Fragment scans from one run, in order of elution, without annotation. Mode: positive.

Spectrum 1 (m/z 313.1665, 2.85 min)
No.,mass,Abundance
1,295.2355,100
2,254.9922,53
3,181.0438,24
4,281.0861,21
5,225.2089,20
6,296.0667,18
7,227.1707,17
8,137.0347,16
9,253.2195,16
10,195.1402,15

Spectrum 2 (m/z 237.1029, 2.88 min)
No.,mass,Abundance
1,194.1357,100
2,208.1991,11
3,220.1546,8
4,209.1603,6
5,219.1829,3
6,195.0456,3
7,108.0824,3

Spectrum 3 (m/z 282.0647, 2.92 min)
No.,mass,Abundance
1,223.9815,100
2,263.9897,15
3,137.9676,13
4,144.9986,8
5,202.1323,5
6,185.0639,2
7,167.1037,2

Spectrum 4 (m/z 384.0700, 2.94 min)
No.,mass,Abundance
1,305.0540,100
2,384.0667,71
3,283.0948,35
4,123.8559,5
5,352.0699,2

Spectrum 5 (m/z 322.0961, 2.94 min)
No.,mass,Abundance
1,185.0774,100
2,127.0127,21
3,304.0249,20
4,157.1757,8
5,137.9861,8
6,264.0157,7
7,99.1268,7
8,167.0402,6
9,95.0698,3

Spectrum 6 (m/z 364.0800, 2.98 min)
No.,mass,Abundance
1,265.1050,100
2,266.1088,99
3,207.0631,65
4,208.0666,45
5,267.1106,29
6,113.0599,15
7,209.0683,9
8,114.0633,6
9,185.0817,5
10,283.1354,5

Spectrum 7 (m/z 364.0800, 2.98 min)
No.,mass,Abundance
1,266.1402,100
2,265.1263,72
3,207.0516,53
4,208.0238,43
5,267.1450,38
6,282.1088,16
7,283.1228,15
8,209.0997,10
9,284.1041,6
10,346.1770,6

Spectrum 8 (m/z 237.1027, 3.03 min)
No.,mass,Abundance
1,194.1160,100
2,219.1527,74
3,104.1427,28
4,108.0958,23
5,132.1291,13
6,181.1599,12
7,209.2299,10
8,220.1390,9
9,195.1379,7
10,218.1900,7

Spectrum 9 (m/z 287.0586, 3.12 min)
No.,mass,Abundance
1,245.0668,100
2,269.1196,15
3,217.0610,4
4,241.1809,3

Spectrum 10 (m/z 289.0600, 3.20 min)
No.,mass,Abundance
1,247.0451,100
2,289.0558,66
3,246.0516,23
4,245.0485,4

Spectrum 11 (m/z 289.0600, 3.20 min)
No.,mass,Abundance
1,247.0648,100
2,271.2444,43
3,257.1183,26
4,246.0956,16
5,270.2704,13
6,261.2237,11
7,229.2464,8
8,253.2428,5
9,231.1683,5
10,248.1503,5

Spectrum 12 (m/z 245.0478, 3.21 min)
No.,mass,Abundance
1,245.0479,100
2,227.1604,63
3,217.1107,34
4,203.1916,28
5,144.1057,24
6,199.2295,18
7,227.8972,17
8,189.2053,16
9,185.1581,14
10,187.1085,12

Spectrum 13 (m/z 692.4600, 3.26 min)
No.,mass,Abundance
1,675.4302,100
2,683.9848,88
3,649.5416,49
4,620.2545,37
5,591.1909,31
6,634.9728,22
7,620.8919,15
8,591.9136,8
9,674.4485,8
10,221.0580,8

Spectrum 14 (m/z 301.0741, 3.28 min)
No.,mass,Abundance
1,301.0697,100
2,259.0630,89
3,283.1697,26
4,284.2938,8
5,241.2282,5
6,145.0520,4
7,255.2881,4
8,269.3326,3
9,143.0917,3
10,273.2422,2

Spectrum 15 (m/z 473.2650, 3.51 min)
No.,mass,Abundance
1,464.0859,100
2,455.3286,63
3,456.2916,28
4,467.0070,23
5,429.4593,21
6,464.8130,18
7,430.1450,8
8,467.7228,5
9,414.9594,4
10,461.3877,3

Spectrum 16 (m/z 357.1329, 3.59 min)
No.,mass,Abundance
1,340.1245,100
2,282.0060,83
3,322.0444,65
4,339.4157,35
5,228.1348,15
6,264.0700,14
7,227.1124,14
8,338.4156,4
9,283.0815,4
10,311.1863,4

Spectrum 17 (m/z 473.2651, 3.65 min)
No.,mass,Abundance
1,467.0373,100
2,464.1393,17
3,468.2791,14
4,455.2654,10
5,436.8203,10
6,420.0170,6
7,461.3336,6
8,425.4427,5
9,456.2643,5
10,409.0799,4

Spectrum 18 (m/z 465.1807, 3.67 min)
No.,mass,Abundance
1,433.1833,100
2,387.2007,63
3,409.0996,39
4,331.1461,4
5,377.1100,3
6,433.8986,2

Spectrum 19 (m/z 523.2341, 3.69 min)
No.,mass,Abundance
1,458.8030,100
2,514.2863,55
3,415.0986,32
4,514.9062,32
5,465.1960,25
6,444.0376,21
7,505.1738,16
8,506.0330,9
9,415.8892,7
10,463.1221,7

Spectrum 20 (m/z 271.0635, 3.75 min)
No.,mass,Abundance
1,253.2258,100
2,165.1170,91
3,209.1734,44
4,133.1163,35
5,131.1509,30
6,177.1406,22
7,225.2438,21
8,243.1956,17
9,183.1084,17
10,89.0933,17

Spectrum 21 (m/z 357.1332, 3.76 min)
No.,mass,Abundance
1,340.1499,100
2,282.0403,71
3,322.0261,59
4,227.1053,20
5,228.1098,14
6,264.0062,11
7,311.1344,5
8,129.0424,3
9,130.0256,3
10,297.1638,3

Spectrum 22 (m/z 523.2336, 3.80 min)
No.,mass,Abundance
1,514.8068,100
2,458.7440,64
3,443.9840,62
4,514.1589,45
5,414.9643,23
6,465.2028,20
7,505.1535,13
8,444.7410,6
9,506.0232,5
10,475.2304,5

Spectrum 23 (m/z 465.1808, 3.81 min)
No.,mass,Abundance
1,433.1806,100
2,387.1913,63
3,409.0909,36
4,331.2162,4
5,377.1236,2

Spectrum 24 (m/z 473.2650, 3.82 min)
No.,mass,Abundance
1,467.4161,100
2,464.0947,72
3,468.2480,67
4,425.3913,38
5,455.1818,23
6,466.7347,22
7,436.9942,12
8,409.0773,11
9,413.2982,10
10,464.7809,10

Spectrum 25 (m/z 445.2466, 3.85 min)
No.,mass,Abundance
1,271.2062,100
2,445.2439,91
3,133.0864,31
4,253.1958,23
5,316.1854,18
6,197.0781,14
7,341.0185,12
8,129.8365,11
9,409.9501,11
10,332.9206,10

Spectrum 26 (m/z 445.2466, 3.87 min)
No.,mass,Abundance
1,428.3258,100
2,427.2825,59
3,436.7302,44
4,429.2001,27
5,271.2447,19
6,399.2868,9
7,387.0615,9
8,409.2845,7
9,439.0894,7
10,117.1068,6

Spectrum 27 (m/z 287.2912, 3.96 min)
No.,mass,Abundance
1,147.0841,100
2,128.0530,11
3,269.1274,10
4,104.0517,8
5,159.1799,3
6,259.2758,3

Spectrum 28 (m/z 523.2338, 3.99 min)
No.,mass,Abundance
1,514.9011,100
2,514.2002,58
3,465.1830,38
4,506.2605,11
5,505.4800,10
6,458.8848,8
7,463.3390,6
8,444.6764,5
9,476.8234,5
10,517.0095,4

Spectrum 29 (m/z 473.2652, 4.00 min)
No.,mass,Abundance
1,467.3937,100
2,425.4003,42
3,455.2923,12
4,461.8370,10
5,409.1395,8
6,468.2136,8
7,427.4026,7
8,456.2953,6
9,464.0739,6
10,464.8769,5

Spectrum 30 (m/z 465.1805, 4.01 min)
No.,mass,Abundance
1,433.1595,100
2,387.2281,68
3,409.0839,39
4,331.1753,4
5,433.7808,3
6,377.1155,3

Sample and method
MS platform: LTQ Velos ETD
Preparation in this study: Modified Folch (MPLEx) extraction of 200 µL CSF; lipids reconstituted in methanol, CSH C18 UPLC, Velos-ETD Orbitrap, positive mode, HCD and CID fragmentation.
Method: lipidomics LC-MS/MS positive mode
Run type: pooled QC
Study: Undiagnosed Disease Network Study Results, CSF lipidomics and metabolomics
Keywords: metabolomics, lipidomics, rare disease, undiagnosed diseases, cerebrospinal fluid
